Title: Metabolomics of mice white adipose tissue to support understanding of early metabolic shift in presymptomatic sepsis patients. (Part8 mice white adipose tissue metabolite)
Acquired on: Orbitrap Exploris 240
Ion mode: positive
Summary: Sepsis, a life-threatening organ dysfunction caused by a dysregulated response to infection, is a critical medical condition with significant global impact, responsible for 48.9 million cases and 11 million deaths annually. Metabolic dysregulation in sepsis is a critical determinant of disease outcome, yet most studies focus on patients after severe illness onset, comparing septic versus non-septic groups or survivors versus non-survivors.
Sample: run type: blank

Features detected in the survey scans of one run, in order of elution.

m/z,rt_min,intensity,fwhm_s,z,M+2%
201.185,9.27,3.6e5,4,-,-
323.200,9.27,3.6e5,5,-,-
415.210,9.27,3.0e5,6,-,-
372.347,9.27,2.7e5,4,-,-
215.201,9.27,2.2e5,3,-,-
746.457,9.27,2.1e5,5,-,-
165.164,9.27,1.3e5,3,-,-
67.054,9.27,1.1e5,7,-,-
520.333,9.27,9.4e4,32,-,-
127.075,9.27,8.9e4,16,-,-
281.912,9.27,7.7e4,13,-,-
315.234,9.28,2.1e5,4,-,-
337.216,9.28,2.1e5,3,-,-
181.086,9.28,2.1e5,4,-,-
317.249,9.28,2.0e5,3,-,-
408.296,9.28,1.6e5,4,-,-
557.348,9.28,1.3e5,13,-,-
667.479,9.28,1.2e5,16,-,-
85.101,9.28,1.2e5,37,-,-
535.335,9.28,1.1e5,22,-,-
99.080,9.28,9.7e4,25,-,-
385.293,9.29,4.3e5,4,-,-
503.205,9.29,4.1e5,3,-,-
306.264,9.29,3.8e5,5,-,-
233.190,9.29,3.2e5,6,-,-
237.148,9.29,2.5e5,3,-,-
394.353,9.29,2.3e5,3,-,-
443.267,9.29,1.3e5,3,-,-
225.148,9.29,8.9e4,23,-,-
637.469,9.30,2.8e5,16,2,-
513.322,9.30,1.4e5,5,-,-
239.237,9.30,1.0e5,4,-,-
115.039,9.31,1.3e5,13,-,-
257.248,9.31,1.1e5,12,-,-
207.174,9.32,9.1e4,5,-,-
645.466,9.34,1.6e5,13,2,-
366.865,9.34,8.2e4,8,-,-
255.158,9.34,7.6e4,7,-,-
518.813,9.34,6.1e4,5,-,-
214.217,9.35,1.4e5,5,-,-
564.359,9.35,8.8e4,16,-,-
532.710,9.35,8.0e4,11,-,-
438.379,9.35,7.8e4,7,-,-
249.206,9.35,6.5e4,4,-,-
407.337,9.36,1.9e5,4,-,-
649.304,9.36,6.4e4,4,-,-
531.257,9.37,4.5e5,4,-,-
237.185,9.37,8.9e4,13,-,-
189.112,9.37,7.6e4,5,-,-
193.970,9.37,7.5e4,10,-,-
193.159,9.37,7.0e4,15,-,-
355.285,9.38,1.9e5,5,-,-
395.277,9.38,1.5e5,5,-,-
472.780,9.38,9.5e4,83,-,-
350.947,9.38,8.0e4,7,-,-
172.170,9.38,7.5e4,10,-,-
454.767,9.38,6.4e4,4,-,-
287.269,9.39,8.9e4,12,-,-
149.961,9.39,8.5e4,14,-,-
98.079,9.39,7.9e4,5,-,-
89.071,9.39,7.8e4,5,-,-
522.753,9.40,7.2e4,3,-,-
253.216,9.41,2.1e5,7,-,-
763.472,9.41,1.3e5,7,-,-
512.795,9.41,8.9e4,18,-,-
761.589,9.41,8.5e4,5,-,-
133.959,9.41,7.0e4,5,-,-
293.209,9.41,6.7e4,7,-,-
168.102,9.41,6.4e4,6,-,-
127.112,9.41,6.2e4,6,-,-
436.327,9.42,1.1e5,3,-,-
315.134,9.42,8.1e4,3,-,-
271.190,9.43,4.3e5,4,-,-
293.173,9.43,2.5e5,5,-,-
288.217,9.43,2.3e5,3,-,-
473.345,9.43,1.8e5,3,-,-
443.241,9.43,1.6e5,7,-,-
741.959,9.43,1.4e5,7,-,-
413.251,9.43,1.3e5,4,-,-
575.283,9.43,1.0e5,3,-,-
482.405,9.43,8.5e4,10,-,-
719.445,9.45,2.5e5,5,2,-
373.259,9.45,1.5e5,3,-,-
623.453,9.45,1.4e5,11,2,-
267.268,9.45,1.4e5,42,-,-
398.275,9.45,1.0e5,7,-,-
190.988,9.45,8.9e4,7,-,-
291.195,9.45,8.8e4,15,-,-
198.185,9.45,8.6e4,22,-,-
327.078,9.45,8.5e4,13,-,-
297.279,9.45,7.7e4,4,-,-
440.358,9.45,7.6e4,7,-,-
199.133,9.45,6.8e4,5,-,-
364.227,9.46,2.1e5,5,-,-
103.050,9.46,7.3e4,7,-,-
139.075,9.46,7.3e4,4,-,-
380.301,9.46,7.0e4,11,-,-
344.227,9.47,3.0e5,9,-,-
393.309,9.47,2.0e5,4,-,-
390.358,9.47,1.9e5,12,-,-
